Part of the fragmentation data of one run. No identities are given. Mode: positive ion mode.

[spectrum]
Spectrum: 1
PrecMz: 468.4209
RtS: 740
121.098 (rel. int. 11)
123.117 (rel. int. 13)
131.073 (rel. int. 13)
133.083 (rel. int. 24)
134.086 (rel. int. 15)
136.075 (rel. int. 19)
173.038 (rel. int. 12)
177.109 (rel. int. 13)
181.135 (rel. int. 10)
218.036 (rel. int. 11)
226.961 (rel. int. 11)
227.255 (rel. int. 12)
231.249 (rel. int. 10)
239.147 (rel. int. 22)
242.860 (rel. int. 10)
276.162 (rel. int. 10)
381.806 (rel. int. 10)
398.346 (rel. int. 14)
399.338 (rel. int. 13)
465.361 (rel. int. 11)
466.498 (rel. int. 11)
468.419 (rel. int. 100)

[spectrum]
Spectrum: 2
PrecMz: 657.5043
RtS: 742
117.095 (rel. int. 8)
160.077 (rel. int. 12)
161.128 (rel. int. 10)
162.909 (rel. int. 9)
180.082 (rel. int. 14)
202.089 (rel. int. 10)
216.928 (rel. int. 10)
221.910 (rel. int. 9)
269.258 (rel. int. 11)
292.154 (rel. int. 10)
309.208 (rel. int. 9)
317.212 (rel. int. 27)
356.281 (rel. int. 8)
360.171 (rel. int. 8)
373.241 (rel. int. 9)
410.284 (rel. int. 8)
497.372 (rel. int. 8)
522.999 (rel. int. 9)
588.470 (rel. int. 8)
590.504 (rel. int. 9)
590.534 (rel. int. 10)
657.505 (rel. int. 100)

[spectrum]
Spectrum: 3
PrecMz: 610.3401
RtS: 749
87.042 (rel. int. 16)
113.133 (rel. int. 19)
185.003 (rel. int. 16)
187.132 (rel. int. 15)
200.949 (rel. int. 18)
203.119 (rel. int. 15)
226.964 (rel. int. 17)
259.171 (rel. int. 18)
263.052 (rel. int. 17)
264.267 (rel. int. 14)
264.291 (rel. int. 24)
274.115 (rel. int. 18)
278.280 (rel. int. 15)
283.269 (rel. int. 22)
301.210 (rel. int. 17)
327.227 (rel. int. 41)
328.232 (rel. int. 24)
355.059 (rel. int. 14)
399.286 (rel. int. 21)
501.015 (rel. int. 19)
564.563 (rel. int. 18)
610.338 (rel. int. 100)

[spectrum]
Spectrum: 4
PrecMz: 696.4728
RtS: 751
159.158 (rel. int. 10)
200.122 (rel. int. 9)
203.126 (rel. int. 13)
258.158 (rel. int. 9)
294.940 (rel. int. 10)
300.983 (rel. int. 11)
311.298 (rel. int. 9)
320.929 (rel. int. 11)
326.936 (rel. int. 9)
519.016 (rel. int. 9)
545.503 (rel. int. 9)
560.428 (rel. int. 9)
560.501 (rel. int. 100)
561.501 (rel. int. 33)
561.563 (rel. int. 10)
562.438 (rel. int. 11)
562.505 (rel. int. 19)
569.429 (rel. int. 9)
632.599 (rel. int. 9)
652.380 (rel. int. 10)
693.441 (rel. int. 16)
693.549 (rel. int. 13)

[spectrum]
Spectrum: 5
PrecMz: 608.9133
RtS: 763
96.926 (rel. int. 62)
149.054 (rel. int. 73)
173.119 (rel. int. 54)
232.959 (rel. int. 71)
242.277 (rel. int. 64)
251.273 (rel. int. 75)
261.161 (rel. int. 100)
265.261 (rel. int. 61)
271.160 (rel. int. 72)
310.317 (rel. int. 98)
311.294 (rel. int. 60)
355.066 (rel. int. 64)
367.262 (rel. int. 66)
377.255 (rel. int. 53)
446.406 (rel. int. 66)
539.386 (rel. int. 58)
540.448 (rel. int. 51)
547.737 (rel. int. 69)
569.462 (rel. int. 58)
573.757 (rel. int. 57)
591.368 (rel. int. 69)
607.393 (rel. int. 63)

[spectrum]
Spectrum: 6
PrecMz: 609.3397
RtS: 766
87.044 (rel. int. 41)
109.101 (rel. int. 18)
137.097 (rel. int. 23)
197.127 (rel. int. 22)
221.085 (rel. int. 16)
253.962 (rel. int. 16)
285.015 (rel. int. 31)
311.077 (rel. int. 17)
313.220 (rel. int. 17)
328.235 (rel. int. 18)
337.282 (rel. int. 18)
338.345 (rel. int. 15)
355.073 (rel. int. 18)
379.281 (rel. int. 16)
471.362 (rel. int. 17)
563.326 (rel. int. 15)
574.520 (rel. int. 16)
580.558 (rel. int. 16)
583.854 (rel. int. 22)
606.410 (rel. int. 19)
607.523 (rel. int. 28)
609.342 (rel. int. 100)

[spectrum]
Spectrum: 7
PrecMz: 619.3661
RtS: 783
158.126 (rel. int. 21)
185.000 (rel. int. 23)
185.966 (rel. int. 20)
186.941 (rel. int. 20)
275.174 (rel. int. 20)
331.958 (rel. int. 30)
353.977 (rel. int. 20)
393.961 (rel. int. 22)
413.983 (rel. int. 30)
415.971 (rel. int. 40)
416.970 (rel. int. 26)
418.400 (rel. int. 21)
449.991 (rel. int. 22)
455.985 (rel. int. 24)
457.975 (rel. int. 30)
475.989 (rel. int. 34)
477.988 (rel. int. 48)
540.003 (rel. int. 50)
540.056 (rel. int. 31)
558.008 (rel. int. 22)
617.436 (rel. int. 23)
619.364 (rel. int. 100)

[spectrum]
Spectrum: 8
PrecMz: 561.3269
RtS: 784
135.109 (rel. int. 13)
190.919 (rel. int. 6)
242.866 (rel. int. 10)
264.265 (rel. int. 12)
282.274 (rel. int. 16)
300.762 (rel. int. 12)
319.083 (rel. int. 9)
394.285 (rel. int. 12)
401.474 (rel. int. 7)
457.274 (rel. int. 11)
458.265 (rel. int. 11)
499.192 (rel. int. 12)
515.317 (rel. int. 16)
539.853 (rel. int. 13)
554.379 (rel. int. 8)
558.092 (rel. int. 9)
558.552 (rel. int. 7)
559.135 (rel. int. 9)
559.384 (rel. int. 76)
559.468 (rel. int. 14)
559.501 (rel. int. 6)
561.327 (rel. int. 100)

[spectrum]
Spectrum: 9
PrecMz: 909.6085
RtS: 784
85.035 (rel. int. 6)
107.973 (rel. int. 6)
124.087 (rel. int. 32)
227.072 (rel. int. 7)
241.106 (rel. int. 5)
241.180 (rel. int. 7)
242.285 (rel. int. 18)
243.122 (rel. int. 7)
243.292 (rel. int. 6)
244.128 (rel. int. 5)
244.227 (rel. int. 11)
244.286 (rel. int. 12)
245.097 (rel. int. 16)
245.139 (rel. int. 11)
246.148 (rel. int. 6)
247.166 (rel. int. 100)
248.169 (rel. int. 26)
283.019 (rel. int. 7)
358.115 (rel. int. 7)
663.465 (rel. int. 7)
685.438 (rel. int. 7)
686.442 (rel. int. 9)

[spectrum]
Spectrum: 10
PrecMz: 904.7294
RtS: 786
73.930 (rel. int. 10)
76.059 (rel. int. 10)
124.088 (rel. int. 17)
157.124 (rel. int. 10)
203.127 (rel. int. 10)
205.108 (rel. int. 13)
208.754 (rel. int. 12)
231.158 (rel. int. 11)
239.083 (rel. int. 12)
239.117 (rel. int. 10)
240.124 (rel. int. 12)
241.108 (rel. int. 20)
242.284 (rel. int. 100)
242.925 (rel. int. 10)
243.158 (rel. int. 12)
243.288 (rel. int. 37)
247.167 (rel. int. 36)
657.030 (rel. int. 11)
663.450 (rel. int. 16)
665.467 (rel. int. 13)
685.455 (rel. int. 10)
719.330 (rel. int. 10)

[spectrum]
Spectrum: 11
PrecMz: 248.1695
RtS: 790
83.062 (rel. int. 21)
107.084 (rel. int. 13)
122.097 (rel. int. 9)
124.087 (rel. int. 100)
148.085 (rel. int. 18)
149.088 (rel. int. 7)
150.027 (rel. int. 6)
165.113 (rel. int. 17)
174.068 (rel. int. 7)
225.881 (rel. int. 9)
230.140 (rel. int. 6)

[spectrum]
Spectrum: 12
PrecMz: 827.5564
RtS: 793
64.890 (rel. int. 14)
148.088 (rel. int. 22)
165.114 (rel. int. 100)
166.113 (rel. int. 31)
185.081 (rel. int. 15)
208.004 (rel. int. 16)
213.162 (rel. int. 14)
261.953 (rel. int. 14)
264.266 (rel. int. 24)
274.977 (rel. int. 13)
282.287 (rel. int. 16)
283.009 (rel. int. 16)
305.976 (rel. int. 25)
306.978 (rel. int. 13)
311.937 (rel. int. 15)
352.901 (rel. int. 25)
397.013 (rel. int. 14)
420.872 (rel. int. 13)
575.500 (rel. int. 16)
576.501 (rel. int. 20)
578.544 (rel. int. 13)
666.514 (rel. int. 18)

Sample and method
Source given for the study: Homo sapiens
MS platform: maXis
Study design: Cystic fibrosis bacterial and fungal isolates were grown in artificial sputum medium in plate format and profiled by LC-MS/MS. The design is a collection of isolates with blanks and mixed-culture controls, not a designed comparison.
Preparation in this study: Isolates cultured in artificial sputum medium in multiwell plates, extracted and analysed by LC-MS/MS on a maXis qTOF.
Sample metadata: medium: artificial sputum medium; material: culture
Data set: CF Strains ASM Media
MassIVE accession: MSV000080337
